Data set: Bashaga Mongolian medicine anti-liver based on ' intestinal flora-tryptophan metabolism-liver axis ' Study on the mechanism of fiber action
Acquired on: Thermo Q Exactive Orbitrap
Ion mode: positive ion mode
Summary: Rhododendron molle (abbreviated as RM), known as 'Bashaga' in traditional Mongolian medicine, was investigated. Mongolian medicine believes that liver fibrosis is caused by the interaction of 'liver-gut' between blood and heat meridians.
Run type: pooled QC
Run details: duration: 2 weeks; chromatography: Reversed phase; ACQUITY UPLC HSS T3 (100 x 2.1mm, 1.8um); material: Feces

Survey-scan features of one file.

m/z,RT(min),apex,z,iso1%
533.3269,10.94,6.9e5,2,45
513.3378,10.94,6.1e5,-,-
473.3451,10.94,5.1e5,-,-
644.4217,10.94,4.1e5,-,-
432.7691,10.94,2.6e5,-,-
130.1679,10.94,2.1e5,-,-
216.2324,10.94,1.8e5,-,-
440.2859,10.98,3.1e5,-,-
165.1138,10.98,2.7e5,-,-
675.3187,10.98,2.1e5,-,-
281.2478,11.01,1.4e6,-,-
132.0353,11.01,9.0e5,-,-
263.2369,11.01,8.3e5,-,-
370.3319,11.05,1.1e6,-,-
473.3994,11.05,5.1e5,-,-
447.2565,11.05,2.2e5,-,-
443.8073,11.05,2.2e5,-,-
359.2021,11.05,2.2e5,-,-
528.3181,11.05,2.2e5,-,-
663.3562,11.05,2.1e5,-,-
728.4052,11.05,2.1e5,-,-
175.1484,11.08,1.6e6,-,-
229.1952,11.08,1.6e6,-,-
191.1795,11.08,1.5e6,-,-
441.3731,11.08,1.3e6,1,27
231.2110,11.08,1.3e6,-,-
643.4905,11.08,1.3e6,-,-
205.1953,11.08,1.2e6,-,-
215.1796,11.08,1.2e6,-,-
233.1901,11.08,1.2e6,-,-
219.1744,11.08,1.1e6,-,-
163.1483,11.08,1.1e6,-,-
245.2262,11.08,9.8e5,-,-
631.4547,11.08,9.6e5,1,37
201.1639,11.08,8.9e5,-,-
247.2059,11.08,8.2e5,-,-
161.1326,11.08,7.3e5,-,-
629.4393,11.08,6.9e5,1,44
476.4105,11.08,6.2e5,-,-
147.1170,11.08,6.2e5,-,-
261.2215,11.08,5.5e5,-,-
149.1327,11.08,4.9e5,-,-
545.3819,11.08,4.4e5,-,-
504.4418,11.08,4.0e5,-,-
631.3589,11.08,4.0e5,-,-
649.4491,11.08,3.8e5,-,-
638.5355,11.08,3.7e5,-,-
671.4851,11.08,3.2e5,-,-
587.4287,11.08,3.0e5,-,-
605.3143,11.08,2.9e5,-,-
716.4426,11.08,2.8e5,-,-
470.2762,11.08,2.7e5,-,-
663.4808,11.08,2.5e5,-,-
643.4548,11.12,1.6e6,1,42
257.2265,11.12,1.3e6,-,-
133.1014,11.12,9.9e5,-,-
611.4287,11.12,9.7e5,-,-
641.4388,11.12,9.0e5,1,38
709.5228,11.12,9.0e5,-,-
435.4445,11.12,7.7e5,-,-
499.3400,11.12,6.2e5,-,-
109.1017,11.12,5.9e5,-,-
119.0860,11.12,5.8e5,-,-
635.4857,11.12,5.6e5,1,44
687.4803,11.12,5.5e5,1,48
123.1171,11.12,5.2e5,-,-
485.3250,11.12,4.9e5,-,-
498.2701,11.12,4.3e5,-,-
135.1170,11.12,4.1e5,-,-
475.3404,11.12,3.6e5,-,-
805.4838,11.12,3.4e5,-,-
777.5755,11.12,2.8e5,-,-
603.4981,11.12,2.6e5,-,-
577.3192,11.12,2.5e5,-,-
658.4717,11.12,2.2e5,-,-
408.3686,11.15,1.5e6,-,-
383.3424,11.15,1.3e6,-,-
661.4074,11.15,1.2e6,1,31
423.3623,11.15,1.2e6,-,-
369.2976,11.15,1.2e6,-,-
527.3602,11.15,1.1e6,1,45
429.3366,11.15,9.8e5,-,-
201.2353,11.15,7.0e5,-,-
461.3259,11.15,6.1e5,-,-
230.1401,11.15,5.7e5,-,-
463.3426,11.15,4.9e5,-,-
658.4005,11.15,4.5e5,-,-
427.3205,11.15,4.3e5,-,-
412.2543,11.15,4.2e5,-,-
412.2333,11.15,3.6e5,-,-
417.3364,11.15,2.6e5,-,-
173.2095,11.15,2.3e5,-,-
445.3315,11.19,2.3e6,-,-
397.3831,11.19,2.2e6,1,32
200.2279,11.19,2.1e6,-,-
371.1014,11.19,1.5e6,-,-
554.1765,11.19,1.3e6,-,-
430.3314,11.19,1.1e6,-,-
431.3353,11.19,5.6e5,-,-
382.2437,11.19,3.6e5,-,-
781.5276,11.19,2.7e5,-,-
301.1624,11.19,2.4e5,-,-
572.3642,11.19,2.4e5,-,-
461.2364,11.19,2.1e5,-,-
165.0913,11.22,6.7e5,-,-
333.2788,11.22,4.2e5,-,-
295.2271,11.22,3.2e5,-,-
248.1495,11.22,2.9e5,-,-
425.3039,11.22,2.7e5,-,-
396.3476,11.26,2.2e6,-,-
575.4673,11.26,2.0e6,-,-
395.2206,11.26,1.1e6,-,-
130.1544,11.26,9.5e5,-,-
111.0670,11.26,3.8e5,-,-
411.3260,11.26,3.1e5,-,-
385.2922,11.26,3.0e5,-,-
640.5143,11.26,2.6e5,-,-
571.3974,11.26,2.6e5,-,-
316.1831,11.26,2.2e5,-,-
279.1592,11.26,2.2e5,-,-
574.4542,11.26,2.1e5,-,-
562.3485,11.26,1.9e5,-,-
354.3368,11.29,1.1e6,-,-
677.4986,11.29,8.0e5,-,-
455.3136,11.29,6.9e5,-,-
112.5201,11.29,6.1e5,-,-
538.5200,11.29,4.2e5,-,-
432.7690,11.29,2.1e5,-,-
490.3090,11.29,1.9e5,-,-
647.4856,11.33,2.2e6,1,35
132.0354,11.33,7.2e5,-,-
625.5031,11.33,4.6e5,-,-
589.4468,11.33,4.4e5,-,-
324.2017,11.33,3.7e5,-,-
369.3267,11.33,2.5e5,-,-
556.5302,11.36,1.9e6,1,31
384.3473,11.36,1.4e6,1,27
584.4221,11.36,6.9e5,-,-
203.1797,11.36,6.8e5,-,-
520.5093,11.36,4.7e5,-,-
601.4440,11.36,4.6e5,-,-
603.3641,11.36,3.4e5,-,-
626.4833,11.36,2.9e5,-,-
599.4114,11.36,2.8e5,-,-
401.3417,11.36,2.5e5,-,-
489.3559,11.36,2.4e5,-,-
833.4788,11.36,2.3e5,-,-
473.3090,11.36,2.2e5,-,-
483.3819,11.40,2.3e6,1,31
413.3416,11.40,2.0e6,1,31
691.5480,11.40,1.9e6,1,42
313.2527,11.40,1.9e6,-,-
219.1745,11.40,1.9e6,-,-
259.2058,11.40,1.7e6,-,-
391.3358,11.40,1.7e6,-,-
578.5120,11.40,1.6e6,1,35
177.1640,11.40,1.4e6,-,-
453.3340,11.40,1.1e6,-,-
560.5014,11.40,1.1e6,-,-
175.1484,11.40,1.0e6,-,-
327.2682,11.40,9.5e5,-,-
215.1795,11.40,9.2e5,-,-
689.4958,11.40,6.3e5,1,71
274.2741,11.40,6.3e5,-,-
371.2406,11.40,5.7e5,-,-
397.3477,11.40,5.4e5,-,-
625.4441,11.40,5.3e5,1,48
425.3782,11.40,4.3e5,-,-
657.4331,11.40,2.6e5,-,-
556.4058,11.40,2.5e5,-,-
443.1828,11.40,2.4e5,-,-
467.3503,11.40,2.2e5,-,-
527.3719,11.40,2.1e5,-,-
457.3672,11.40,2.0e5,-,-
440.3263,11.43,2.0e6,1,26
591.4608,11.43,1.6e6,1,45
380.2097,11.43,1.3e6,-,-
418.3442,11.43,4.8e5,-,-
265.2530,11.43,4.3e5,-,-
395.3311,11.43,3.5e5,-,-
621.4706,11.43,3.1e5,-,-
309.2425,11.43,2.3e5,-,-
690.4035,11.43,2.2e5,-,-
158.0967,11.43,2.1e5,-,-
631.4911,11.43,1.6e5,-,-
469.3293,11.47,1.5e6,-,-
429.3369,11.47,1.0e6,-,-
490.3892,11.47,4.4e5,-,-
427.3194,11.47,4.3e5,-,-
584.5613,11.47,2.8e5,-,-
283.2634,11.47,2.6e5,-,-
437.3036,11.47,2.3e5,-,-
137.0251,11.47,2.0e5,-,-
303.2725,11.47,2.0e5,-,-
507.3685,11.47,1.8e5,-,-
358.2953,11.47,1.7e5,-,-
180.9900,11.47,1.6e5,-,-
173.2095,11.47,1.6e5,-,-
302.2329,11.47,1.5e5,-,-
439.3577,11.51,1.1e6,-,-
479.3502,11.51,1.0e6,1,33
587.4093,11.51,6.5e5,1,29
435.3239,11.51,5.1e5,-,-
199.1807,11.51,3.7e5,-,-
111.9848,11.51,1.4e5,-,-
475.7876,11.51,1.4e5,-,-
102.0919,11.54,2.2e6,-,-
483.3449,11.54,2.1e6,1,27
627.4599,11.54,1.7e6,1,40
613.4804,11.54,1.7e6,1,29
429.3737,11.54,1.3e6,1,40
593.4778,11.54,1.1e6,1,39
457.3312,11.54,8.3e5,-,-
201.2353,11.54,7.2e5,-,-
573.4135,11.54,6.3e5,-,-
577.4826,11.54,5.1e5,1,44
383.3310,11.54,5.1e5,-,-
131.1653,11.54,4.5e5,-,-
162.1127,11.54,4.5e5,-,-
357.1472,11.54,4.4e5,-,-
393.2980,11.54,4.2e5,-,-
409.3105,11.54,3.7e5,-,-
584.5008,11.54,3.6e5,-,-
573.3174,11.54,3.6e5,-,-
311.2580,11.54,3.5e5,-,-
185.9891,11.54,3.2e5,-,-
544.5098,11.54,3.1e5,-,-
595.4338,11.54,2.9e5,-,-
301.1258,11.54,2.9e5,-,-
630.4781,11.54,2.8e5,-,-
623.4288,11.54,2.8e5,-,-
417.2093,11.54,2.7e5,-,-
501.3555,11.54,2.5e5,-,-
471.3442,11.54,2.4e5,-,-
675.4788,11.54,2.4e5,-,-
235.1695,11.54,2.3e5,-,-
410.3123,11.54,2.3e5,-,-
638.5003,11.54,2.2e5,-,-
174.1279,11.54,2.2e5,-,-
891.5207,11.54,2.1e5,-,-
386.3865,11.54,2.1e5,-,-
172.1526,11.54,1.8e5,-,-
200.2670,11.54,1.8e5,-,-
852.2497,11.54,1.8e5,-,-
389.2485,11.54,1.5e5,-,-
645.4118,11.58,1.7e6,1,35
447.3472,11.58,1.1e6,1,33
455.3502,11.58,6.9e5,-,-
595.4911,11.58,5.7e5,1,47
415.3576,11.58,5.0e5,-,-
354.1911,11.58,3.9e5,-,-
562.5194,11.58,2.3e5,-,-
591.4979,11.58,2.1e5,-,-
573.4880,11.61,3.4e5,-,-
557.4567,11.61,2.5e5,-,-
155.9938,11.61,1.6e5,-,-
425.3418,11.61,1.5e5,-,-
423.3622,11.65,7.4e5,-,-
385.3833,11.65,7.2e5,-,-
261.2215,11.65,5.4e5,-,-
717.3956,11.65,2.4e5,-,-
132.1021,11.65,2.2e5,-,-
409.3828,11.65,1.8e5,-,-
482.3370,11.69,1.5e6,-,-
417.3000,11.69,9.5e5,1,33
165.0913,11.69,8.4e5,-,-
334.3105,11.69,6.8e5,-,-
297.2424,11.69,4.6e5,-,-
499.3395,11.69,2.2e5,-,-
291.2320,11.69,2.1e5,-,-
350.3420,11.72,5.4e5,-,-
463.3426,11.72,2.5e5,-,-
637.4424,11.72,2.0e5,-,-
612.3225,11.72,1.8e5,-,-
411.3626,11.76,1.4e6,-,-
132.0353,11.76,6.5e5,-,-
558.3855,11.76,3.2e5,-,-
359.1678,11.76,2.7e5,-,-
855.6254,11.76,2.6e5,-,-
796.0913,11.76,1.7e5,-,-
632.3623,11.76,1.7e5,-,-
840.8615,11.76,1.7e5,-,-
125.0905,11.79,1.2e6,-,-
443.3521,11.79,1.1e6,1,45
310.3105,11.79,7.0e5,-,-
217.1955,11.79,6.0e5,-,-
383.3676,11.79,5.9e5,-,-
256.2637,11.79,5.4e5,-,-
747.4427,11.79,4.9e5,1,46
610.1846,11.79,3.7e5,-,-
384.3705,11.79,2.8e5,-,-
622.5042,11.79,2.8e5,-,-
854.1332,11.79,2.6e5,-,-
506.4937,11.79,2.3e5,-,-
603.4610,11.79,2.2e5,-,-
121.0652,11.79,2.1e5,-,-
115.0506,11.79,2.0e5,-,-
187.1267,11.79,1.9e5,-,-
469.3292,11.83,2.2e6,1,42
454.3420,11.83,2.2e6,-,-
413.3416,11.83,1.8e6,-,-
431.2697,11.83,1.4e6,-,-
414.3487,11.83,1.1e6,-,-
429.3367,11.83,5.9e5,-,-
588.4705,11.83,4.0e5,-,-
620.4916,11.83,3.7e5,-,-
526.3954,11.83,3.1e5,-,-
431.1890,11.83,3.0e5,-,-
426.2336,11.83,3.0e5,-,-
611.1850,11.83,2.7e5,-,-
200.2582,11.83,2.6e5,-,-
542.3905,11.83,2.3e5,-,-
313.2737,11.83,1.4e5,-,-
189.1640,11.86,4.3e5,-,-
443.2961,11.86,2.6e5,-,-
600.4162,11.90,1.2e6,1,53
399.3260,11.90,1.1e6,-,-
130.1546,11.90,8.0e5,-,-
649.5017,11.90,7.0e5,-,-
545.3239,11.90,4.6e5,-,-
529.3416,11.90,4.5e5,-,-
145.9857,11.90,3.1e5,-,-
638.5349,11.90,2.3e5,-,-
854.8698,11.90,2.0e5,-,-
659.3540,11.90,1.5e5,-,-
863.5272,11.90,1.5e5,-,-
626.4470,11.90,1.5e5,-,-
179.0640,11.90,1.3e5,-,-
856.6090,11.93,2.5e5,-,-
864.6240,11.93,2.0e5,-,-
360.2273,11.93,1.9e5,-,-
891.5213,11.93,1.5e5,-,-
719.4472,11.93,1.5e5,-,-
112.0510,11.97,1.5e6,-,-
401.3418,11.97,1.3e6,-,-
411.3261,11.97,1.1e6,-,-
393.3516,11.97,7.0e5,-,-
653.5327,11.97,6.9e5,-,-
140.0820,11.97,4.7e5,-,-
383.3311,11.97,4.4e5,-,-
556.4065,11.97,3.5e5,-,-
279.1592,11.97,1.7e5,-,-
273.2578,11.97,1.7e5,-,-
312.3261,12.00,2.3e6,-,-
112.5201,12.00,1.1e6,-,-
423.3236,12.00,6.1e5,-,-
431.3522,12.00,5.0e5,-,-
407.3320,12.00,4.3e5,-,-
336.3260,12.00,3.7e5,-,-
203.1799,12.00,3.3e5,-,-
109.1017,12.00,2.5e5,-,-
110.5222,12.04,7.7e5,-,-
840.6105,12.04,2.3e5,-,-
854.3844,12.04,2.0e5,-,-
461.2878,12.04,1.7e5,-,-
298.3106,12.08,2.0e6,-,-
647.4857,12.08,8.6e5,1,33
423.3625,12.08,5.3e5,-,-
537.3808,12.08,4.2e5,-,-
149.1327,12.08,3.7e5,-,-
205.1953,12.08,3.0e5,-,-
245.2262,12.08,2.8e5,-,-
100.9572,12.08,2.1e5,-,-
121.1015,12.08,1.7e5,-,-
360.3262,12.11,1.7e6,-,-
645.4121,12.11,1.5e6,1,45
462.4633,12.11,9.2e5,1,23
605.4219,12.11,7.9e5,1,34
587.4669,12.11,7.7e5,1,49
112.5182,12.11,5.9e5,-,-
820.5991,12.11,5.3e5,-,-
135.1170,12.11,3.3e5,-,-
108.5180,12.11,3.2e5,-,-
409.3833,12.11,3.0e5,-,-
163.1483,12.11,3.0e5,-,-
603.3648,12.11,3.0e5,-,-
670.3640,12.11,2.9e5,-,-
652.5511,12.11,2.8e5,-,-
219.2110,12.11,2.4e5,-,-
650.5351,12.11,2.2e5,-,-
693.3298,12.11,2.2e5,-,-
123.1171,12.11,2.1e5,-,-
447.8773,12.15,4.1e5,-,-
640.4570,12.15,3.4e5,-,-
343.2219,12.15,3.3e5,-,-
833.4787,12.15,1.8e5,-,-
200.2615,12.15,1.8e5,-,-
311.2581,12.15,1.6e5,-,-
397.3470,12.18,6.7e5,-,-
167.0705,12.18,3.5e5,-,-
440.2284,12.18,3.4e5,-,-
208.0210,12.18,3.2e5,-,-
382.2437,12.18,2.7e5,-,-
432.2662,12.18,2.1e5,-,-
557.4446,12.18,1.8e5,-,-
719.4474,12.18,1.4e5,-,-
429.3731,12.22,2.3e6,1,36
113.0171,12.22,1.9e6,-,-
203.9713,12.22,1.0e6,-,-
362.8998,12.22,8.5e5,-,-
